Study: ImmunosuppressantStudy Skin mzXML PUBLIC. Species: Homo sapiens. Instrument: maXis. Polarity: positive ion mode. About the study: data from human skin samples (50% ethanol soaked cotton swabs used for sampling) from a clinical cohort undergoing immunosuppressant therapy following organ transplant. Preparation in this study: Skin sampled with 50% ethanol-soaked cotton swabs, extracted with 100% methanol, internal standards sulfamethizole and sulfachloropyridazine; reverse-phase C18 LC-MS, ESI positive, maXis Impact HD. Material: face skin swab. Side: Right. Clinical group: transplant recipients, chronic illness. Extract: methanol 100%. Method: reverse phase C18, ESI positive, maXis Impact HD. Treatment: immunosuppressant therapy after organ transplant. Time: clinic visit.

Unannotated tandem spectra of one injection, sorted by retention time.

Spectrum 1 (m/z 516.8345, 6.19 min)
97.1026 12
134.0863 8
171.1309 9
175.0793 10
187.1131 11
189.1097 12
220.2119 8
227.1259 28
227.1997 100
228.1309 8
228.1994 10
229.1349 7
311.2596 11
467.3206 9
468.2941 12
482.3500 10
507.2725 9
515.3265 11

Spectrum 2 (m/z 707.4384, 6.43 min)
89.0600 27
133.0877 47
141.0627 16
150.1373 11
177.1112 31
184.0503 12
184.0737 15
227.1290 12
245.1371 10
283.1684 11
283.2631 100
284.2675 16
291.1724 11
321.2079 12
349.1807 11
661.3606 11
705.4479 19
707.4307 34

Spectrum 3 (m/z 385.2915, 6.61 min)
95.0865 5
112.0705 5
324.3293 12
325.3279 3
352.2917 5
385.2894 100

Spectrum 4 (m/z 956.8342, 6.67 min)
87.0444 4
89.0591 6
113.0589 3
131.0715 2
133.0842 17
144.0742 3
168.1054 3
177.1097 15
188.1022 3
221.1343 4
265.1664 3
283.1713 4
283.2589 100
284.2626 20
285.2706 3
309.1886 2
333.1841 3
377.2101 3

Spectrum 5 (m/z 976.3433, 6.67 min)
89.0588 16
117.0890 7
133.0844 24
144.0733 4
177.1096 16
188.1007 4
221.1363 8
243.1476 5
245.1345 4
254.1411 5
265.1565 4
281.2431 3
283.1683 5
283.2588 100
284.2605 25
285.2633 3
329.2249 3
375.1969 4

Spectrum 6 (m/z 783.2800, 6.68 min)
87.0437 4
89.0588 7
102.0673 4
124.0792 4
133.0842 20
144.0738 3
166.0885 5
175.0940 3
177.1099 13
188.0998 5
210.1126 4
221.1363 7
232.1256 4
243.1160 3
283.1699 5
283.2596 100
284.2624 18
377.2082 3

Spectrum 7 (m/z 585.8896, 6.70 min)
89.0584 8
113.0585 7
117.0899 7
133.0838 25
177.1081 20
193.1866 5
195.1189 5
221.1376 5
255.2275 78
256.2317 19
265.1605 5
283.1732 6
283.2576 100
284.2619 28
311.2870 4
421.2231 5
437.2294 7
569.2955 4

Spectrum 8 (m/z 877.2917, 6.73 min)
87.0448 3
89.0601 6
117.0891 3
133.0855 17
134.0905 2
166.0880 3
175.0951 3
177.1118 14
188.1018 3
221.1372 4
239.1457 2
239.2359 2
283.1739 2
283.2617 100
284.2651 23
285.2672 4
287.1462 2
311.2926 2

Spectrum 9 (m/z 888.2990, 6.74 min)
89.0598 8
113.0601 3
117.0905 3
133.0855 20
144.0763 4
175.0967 3
177.1118 12
221.1362 4
232.1297 3
255.2295 3
283.1710 6
283.2616 100
284.2654 18
327.2880 4
333.1859 3
377.2111 3
420.2196 3
869.0078 3

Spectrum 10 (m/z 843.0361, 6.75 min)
87.0453 3
89.0595 9
102.0682 3
133.0862 22
144.0776 2
168.1071 2
175.0971 3
177.1123 14
188.1022 4
210.1156 3
221.1388 5
283.1739 5
283.2631 100
284.2668 19
285.2701 2
377.2142 3
419.2245 3
421.2412 3

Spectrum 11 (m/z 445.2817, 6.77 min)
85.0660 5
98.9864 5
107.0888 4
109.1013 4
145.1077 4
159.0081 4
179.1051 4
211.1478 4
255.2317 32
255.2697 4
256.2357 7
326.1460 4
348.1633 4
383.3092 5
389.3135 4
443.3344 100
443.3957 5
445.2805 5

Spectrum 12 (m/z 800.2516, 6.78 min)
89.0609 11
117.0916 2
133.0867 17
134.0903 3
144.0771 6
166.0886 4
177.1123 13
188.1030 3
210.1152 2
221.1400 3
255.2323 10
265.1681 2
283.1750 4
283.2636 100
284.2658 19
285.2684 4
333.1916 3
377.2151 4

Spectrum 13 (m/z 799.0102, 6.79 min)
89.0610 11
133.0857 18
144.0768 4
177.1128 19
184.0737 3
221.1390 5
239.1486 4
255.2316 12
283.1765 5
283.2638 100
284.2686 25
327.1993 4
333.1875 3
377.2141 3
421.2398 4
525.2824 3
795.5430 5
796.5450 3

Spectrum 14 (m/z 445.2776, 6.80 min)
105.0706 6
109.0265 3
123.1231 4
134.1048 2
145.0985 3
153.0902 3
161.1371 3
205.0960 4
227.0018 3
255.2302 6
256.2356 3
263.1020 3
443.3357 100
445.2750 4

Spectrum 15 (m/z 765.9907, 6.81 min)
87.0450 3
89.0608 7
133.0870 21
166.0909 3
177.1124 19
188.1031 3
199.0946 3
221.1394 5
239.2356 3
265.1615 3
283.1761 9
283.2630 100
284.2673 18
285.2690 3
311.2935 5
333.1911 3
377.2145 3
419.2267 3

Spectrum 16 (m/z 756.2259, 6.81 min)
89.0609 10
117.0905 5
133.0864 19
144.0761 4
175.0989 3
177.1119 10
188.1048 4
221.1389 7
255.2339 8
283.1748 5
283.2638 100
284.2671 23
285.2676 4
287.1469 3
311.2953 5
333.1894 5
377.2156 4
421.2394 4

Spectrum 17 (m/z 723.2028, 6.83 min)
89.0604 5
117.0922 4
133.0864 17
134.0886 3
166.0913 3
177.1128 13
188.1047 3
221.1374 4
232.1270 4
283.1758 5
283.2632 100
284.2659 17
311.2945 10
312.2945 3
333.1848 3
377.2139 7
525.2894 3
721.4512 6

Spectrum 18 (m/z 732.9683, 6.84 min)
87.0464 5
89.0606 9
133.0861 18
166.0919 4
175.0959 6
177.1126 15
189.1144 6
221.1412 4
255.2317 53
256.2350 14
283.2626 100
284.2674 17
285.2686 8
311.2930 6
333.1885 5
377.2153 5
419.2197 5
633.4534 5

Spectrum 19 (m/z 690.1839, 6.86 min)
89.0607 13
133.0859 24
166.0897 5
177.1119 12
221.1374 5
227.1259 5
255.2297 9
283.1719 7
283.2625 100
284.2657 31
285.2667 5
311.2943 15
312.2973 5
331.1796 5
375.2047 4
377.2070 7
397.2209 7
471.2970 4

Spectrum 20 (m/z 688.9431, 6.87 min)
89.0584 10
131.0699 6
133.0866 24
177.1131 21
178.1173 6
189.1089 6
199.0944 7
210.1170 6
221.1349 6
227.1266 8
228.1291 7
255.2327 12
283.1739 6
283.2628 100
284.2659 25
311.2946 19
312.2969 7
415.2318 6

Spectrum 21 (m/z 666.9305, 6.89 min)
87.0451 11
89.0617 27
133.0847 14
173.1139 10
177.1127 27
184.0752 22
199.0943 11
227.1316 10
269.2483 13
283.2627 100
284.2650 29
297.2848 15
309.2756 12
311.2918 27
377.2162 11
419.3173 12
613.3312 13
665.3913 13

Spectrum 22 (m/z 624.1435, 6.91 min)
89.0596 5
95.0846 5
133.0880 15
177.1113 10
199.0930 5
283.1745 6
283.2628 47
284.2668 13
297.2773 5
311.2925 15
415.9732 5
463.2559 5
475.9942 7
477.9905 6
540.0053 15
558.0191 7
621.3987 5
622.0274 100

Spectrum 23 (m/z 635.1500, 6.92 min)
89.0625 18
133.0887 57
175.0942 12
177.1119 43
184.0714 34
199.0921 12
221.1361 15
283.1806 18
283.2637 100
284.2678 34
311.2920 58
317.1689 16
333.1867 21
339.2395 15
419.2255 14
471.2962 13
569.3045 12
633.4361 20

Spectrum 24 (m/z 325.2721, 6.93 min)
79.0666 8
95.0866 7
111.0672 7
121.0998 7
184.2045 13
186.1862 5
186.2218 100
187.2258 18
188.2261 7

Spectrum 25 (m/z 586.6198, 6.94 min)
89.0599 11
89.0774 8
133.0860 13
161.1272 8
177.1113 20
221.1396 8
227.1263 10
283.1763 8
283.2643 100
284.2677 22
298.2801 7
311.2952 14
312.3016 7
327.2899 9
377.2167 7
397.2188 10
471.3024 11
544.2302 11

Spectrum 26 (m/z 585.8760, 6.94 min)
89.0609 16
102.0670 11
119.0790 12
133.0859 25
177.1114 14
221.1356 16
227.1264 14
239.1518 11
277.0949 11
283.2608 100
284.2672 12
287.1718 13
297.2773 19
311.2905 16
421.2372 10
463.2525 12
505.7753 11
575.5773 11

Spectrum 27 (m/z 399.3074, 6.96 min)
99.0852 5
131.9250 4
157.1252 4
213.1647 10
216.1406 5
219.2021 5
263.2077 4
296.2971 11
311.2914 4
313.2523 4
399.3075 100

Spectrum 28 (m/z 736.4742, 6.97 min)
89.0608 10
90.0649 5
117.0890 5
133.0860 24
144.0753 4
177.1136 14
184.0703 5
221.1380 8
281.2468 5
283.1785 6
283.2623 100
284.2665 26
285.2680 7
311.2938 41
312.2960 9
733.4708 6
734.4527 6
736.4646 9

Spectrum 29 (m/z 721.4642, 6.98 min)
89.0611 15
117.0912 5
133.0868 18
134.0903 3
175.0949 4
177.1116 9
184.0744 4
239.2314 4
281.2453 3
283.2621 100
284.2657 22
311.2935 21
312.2981 4
333.1888 3
375.1989 4
377.2118 5
421.2390 4
719.4434 7

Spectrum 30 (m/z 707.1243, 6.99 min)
89.0610 9
102.0669 4
133.0864 17
166.0891 4
177.1123 13
184.0574 4
199.0969 4
221.1392 7
227.1291 5
283.2629 100
284.2644 22
311.2950 17
333.1895 4
377.2115 7
421.2402 4
465.2579 4
705.4167 4
705.4783 6

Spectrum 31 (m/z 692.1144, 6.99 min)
89.0595 5
113.0604 3
124.0819 3
125.0951 3
133.0863 15
177.1116 11
188.1039 4
227.1279 4
239.2338 3
243.1214 4
283.1709 5
283.2628 100
284.2663 17
309.2800 4
311.2953 8
377.2144 6
421.2382 3
639.3629 3

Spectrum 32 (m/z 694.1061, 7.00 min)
89.0614 8
124.0807 4
125.0960 5
133.0857 23
146.0955 4
177.1130 11
221.1381 6
227.1245 7
245.1399 4
283.1735 5
283.2625 100
284.2649 30
285.2602 5
311.2940 19
333.1836 7
377.2137 6
421.2402 5
691.4358 5

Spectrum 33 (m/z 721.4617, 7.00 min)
87.0440 4
89.0599 7
102.0672 3
133.0860 20
144.0779 3
166.0906 3
175.0976 3
177.1116 17
188.1033 4
221.1377 5
232.1278 3
283.1760 4
283.2607 6
311.2943 100
312.2973 19
313.2996 4
377.2121 3
437.2342 3

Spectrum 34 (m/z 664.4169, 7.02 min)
81.0699 4
89.0601 7
117.0951 5
133.0857 17
136.1189 5
177.1122 16
184.0690 5
199.0933 8
227.1300 6
283.1761 5
283.2622 100
284.2644 24
285.2660 6
311.2937 18
333.1909 5
377.2124 5
421.2360 5
429.2458 4

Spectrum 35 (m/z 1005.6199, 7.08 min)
89.0605 13
90.0590 4
117.0901 5
124.0815 5
133.0860 23
146.0908 4
166.0893 4
177.1117 20
188.1017 5
245.1354 4
267.2679 5
283.1733 6
309.1866 6
311.2929 100
312.2970 20
327.2000 5
377.2108 5
639.3685 5

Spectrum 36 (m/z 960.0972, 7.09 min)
87.0429 3
89.0595 8
133.0846 19
144.0744 4
146.0924 2
166.0880 5
168.1043 4
177.1097 17
188.1005 4
221.1351 8
232.1250 3
243.1198 2
283.1718 7
311.2905 100
312.2937 25
313.2975 3
327.1997 2
377.2097 3

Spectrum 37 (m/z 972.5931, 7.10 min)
89.0601 6
133.0847 20
144.0762 3
166.0905 3
177.1094 14
188.1005 4
199.1239 5
201.1097 3
210.1169 3
221.1371 6
232.1277 5
254.1358 3
265.1624 3
267.2626 3
311.2900 100
312.2929 15
355.3146 4
421.2349 5

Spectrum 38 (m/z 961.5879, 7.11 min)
89.0586 9
133.0847 21
134.0888 3
144.0724 3
166.0874 4
168.1042 3
177.1102 17
188.1017 4
221.1346 7
283.1734 7
307.2598 3
311.2905 100
312.2929 23
313.3002 3
355.3131 3
377.2084 3
463.2453 4
595.3168 3

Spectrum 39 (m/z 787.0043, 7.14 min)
89.0600 8
133.0850 6
177.1118 5
221.1393 3
281.2410 3
283.1677 3
283.2602 100
284.2632 21
285.2655 3
311.2911 6
312.2939 2

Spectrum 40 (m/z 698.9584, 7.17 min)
89.0604 5
102.0680 3
133.0861 12
144.0767 2
177.1123 7
188.1024 2
221.1384 2
283.2629 100
284.2655 20
285.2682 2
311.2936 27
312.2964 7
377.2120 4

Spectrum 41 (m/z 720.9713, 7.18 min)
89.0606 4
133.0858 10
166.0894 2
175.0944 2
177.1113 6
188.1027 3
221.1398 2
283.2628 100
284.2657 20
311.2935 16
312.2956 4
333.1874 2
377.2161 3
421.2391 3

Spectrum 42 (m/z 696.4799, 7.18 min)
89.0605 4
133.0862 12
166.0897 3
177.1122 7
221.1374 3
283.2627 100
284.2659 16
311.2940 24
312.2961 6
377.2144 3

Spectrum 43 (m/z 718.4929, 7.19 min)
89.0602 3
95.0860 3
131.0709 2
133.0859 16
177.1118 9
221.1359 3
283.1755 3
283.2624 100
284.2658 25
311.2934 19
312.2961 6
327.2874 3
333.1888 4
377.2115 2

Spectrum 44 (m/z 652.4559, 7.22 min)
89.0605 3
133.0863 7
177.1124 4
283.2634 100
284.2664 17
311.2942 12
312.2977 3
377.2144 2

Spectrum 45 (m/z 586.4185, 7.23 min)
89.0608 4
133.0871 6
177.1128 3
283.2646 100
284.2673 20

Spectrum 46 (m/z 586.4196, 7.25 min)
133.0870 4
177.1130 2
283.2647 100
284.2678 15

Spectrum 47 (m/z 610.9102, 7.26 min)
89.0608 3
133.0871 5
177.1125 2
283.2646 100
284.2675 17
311.2954 3
377.2162 2

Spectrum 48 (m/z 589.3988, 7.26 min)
133.0865 3
283.2646 100
284.2677 17
285.2703 2

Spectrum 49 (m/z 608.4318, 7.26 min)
89.0614 4
133.0865 7
177.1135 4
283.2644 100
284.2673 17
311.2956 5
377.2145 3

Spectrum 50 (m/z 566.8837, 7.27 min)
133.0870 3
283.2647 100
284.2679 17

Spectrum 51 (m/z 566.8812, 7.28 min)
89.0603 2
133.0860 4
283.2634 100
284.2667 15
285.2691 2

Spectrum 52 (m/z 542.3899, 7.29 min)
133.0865 3
283.2633 100
284.2667 14

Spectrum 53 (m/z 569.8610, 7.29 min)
133.0870 3
283.2632 100
284.2659 28
285.2697 3
311.2932 2
333.1861 3
377.2146 4
421.2410 2
569.8594 52

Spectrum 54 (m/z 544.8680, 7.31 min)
89.0599 2
133.0865 3
283.2628 100
284.2661 19
377.2142 3

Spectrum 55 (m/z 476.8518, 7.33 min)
95.0858 2
133.0869 3
177.1101 2
283.2631 100
284.2660 20
285.2696 3
377.2187 2

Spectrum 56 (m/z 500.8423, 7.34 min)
95.0861 2
133.0858 3
283.2632 100
284.2664 18
377.2144 3

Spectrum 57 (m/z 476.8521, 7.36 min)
89.0604 2
133.0852 4
283.2632 100
284.2656 18
285.2707 2
333.1888 2
377.2163 3

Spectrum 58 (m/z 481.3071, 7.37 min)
95.0867 2
109.1024 3
111.1155 2
123.1155 3
149.1353 3
177.1144 3
245.1361 3
283.2627 100
284.2659 27
285.2683 4
333.1893 4
375.1964 2
377.2147 3
422.2424 2
481.3048 44

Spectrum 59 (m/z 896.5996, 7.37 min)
283.2625 7
284.2666 5
285.2694 2
896.6003 100

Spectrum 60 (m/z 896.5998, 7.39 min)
125.0949 1
133.0844 1
163.0994 1
177.1126 2
255.1261 1
283.2629 16
284.2673 11
285.2699 3
286.2706 2
311.2948 2
337.3128 2
372.3156 1
807.5456 1
892.6210 1
893.5629 2
894.5770 2
894.6390 2
896.5967 100

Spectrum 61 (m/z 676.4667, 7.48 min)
103.0730 2
109.1024 3
134.0884 2
184.0714 4
211.0936 3
213.1113 3
245.1243 3
283.2603 6
284.2627 4
285.2696 2
297.2758 3
311.2937 8
339.3294 4
377.1959 3
419.2232 3
673.4447 5
674.4427 3
676.4668 100

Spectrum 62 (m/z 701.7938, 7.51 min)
89.0605 4
107.0865 5
131.0727 3
133.0857 14
166.0866 5
177.1098 8
221.1393 3
289.1663 4
311.2935 100
312.2972 17
327.2002 6
333.1905 3
339.3240 5
355.3167 3
377.2139 6
421.2375 4
463.2559 3
699.4751 4

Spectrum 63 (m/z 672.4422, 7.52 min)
89.0594 5
117.0918 3
133.0857 16
177.1113 6
199.0922 4
221.1362 3
283.2653 3
309.2782 3
311.2938 100
312.2962 24
313.3009 4
333.1864 6
339.3234 8
377.2141 7
421.2406 7
465.2719 3
669.4286 3
670.4153 4

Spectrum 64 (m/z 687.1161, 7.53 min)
131.0673 7
133.0889 11
177.1096 7
221.1394 6
227.1258 14
243.1190 7
281.2107 5
287.1507 7
311.2941 100
312.2651 5
312.2970 24
313.2974 8
339.3325 14
340.3272 7
613.3433 6
661.3915 12
683.4400 5
685.4800 15

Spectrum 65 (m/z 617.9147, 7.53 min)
89.0576 9
117.0911 7
133.0859 13
177.1126 7
189.1124 10
221.1348 9
283.2600 7
297.2781 100
298.2828 18
311.2909 32
312.2961 7
317.1720 20
421.2398 8
477.9921 7
486.3139 7
505.8156 7
540.0059 12
615.4222 10

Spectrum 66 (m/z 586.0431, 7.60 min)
87.0443 3
89.0601 5
97.1018 4
133.0862 13
177.1100 8
199.0940 3
221.1402 3
311.2937 100
312.2955 23
313.2961 5
377.2133 7
421.2378 6
435.2243 3
471.2887 5
525.3832 3
557.3593 5
569.5290 3
584.3810 4

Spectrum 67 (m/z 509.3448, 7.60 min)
95.0867 6
111.0798 6
121.1020 9
137.1031 5
175.1516 6
176.1587 5
217.0113 6
279.2372 7
297.2779 100
298.2819 17
334.2001 5
339.2980 7
391.2641 5
471.2939 6
506.3472 11
507.3238 13
507.3655 11
509.3421 65

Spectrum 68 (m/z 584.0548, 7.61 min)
89.0653 4
133.0865 11
177.1113 7
195.1175 5
199.0928 4
227.1313 3
283.1773 4
289.1650 3
311.2943 100
312.2971 16
313.3060 3
377.2168 5
393.3033 3
421.2389 3
422.2376 3
525.2869 3
543.3509 3
551.3148 3

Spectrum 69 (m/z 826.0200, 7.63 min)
87.0443 6
89.0624 3
133.0875 8
177.1137 5
188.1043 3
221.1380 4
283.1762 4
311.2941 100
312.2975 28
313.2974 5
377.2133 4
421.2383 3
421.2911 3
465.2589 3
499.3176 4
822.5632 5
823.5452 7
826.0177 55

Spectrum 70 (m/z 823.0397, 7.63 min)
89.0589 3
133.0862 10
177.1122 7
221.1369 2
232.1215 2
265.1639 2
283.1740 2
311.2945 100
312.2969 27
313.3003 4
421.2472 3
421.2913 15
422.2937 4
423.3028 3

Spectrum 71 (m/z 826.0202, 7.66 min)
133.0861 11
189.1645 9
245.1381 10
309.2758 9
311.2918 100
312.2987 21
327.1992 12
327.2273 10
339.3243 15
351.1977 10
385.2214 10
467.3461 12
657.3796 9
821.5573 14
822.5507 15
823.5236 29
823.5699 32
826.0231 21

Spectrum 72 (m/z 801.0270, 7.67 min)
89.0599 4
95.0847 3
133.0860 13
166.0885 3
177.1120 4
283.2644 3
309.1877 2
311.2940 100
312.2968 24
313.2984 3
333.1887 2
355.3224 3
377.2106 2
801.0365 3

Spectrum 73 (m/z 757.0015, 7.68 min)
89.0596 2
133.0860 9
177.1126 5
311.2944 100
312.2975 22
313.2991 4
421.2405 2

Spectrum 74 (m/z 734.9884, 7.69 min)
89.0604 3
133.0864 6
177.1124 4
311.2946 100
312.2977 21
313.3008 3
377.2157 2
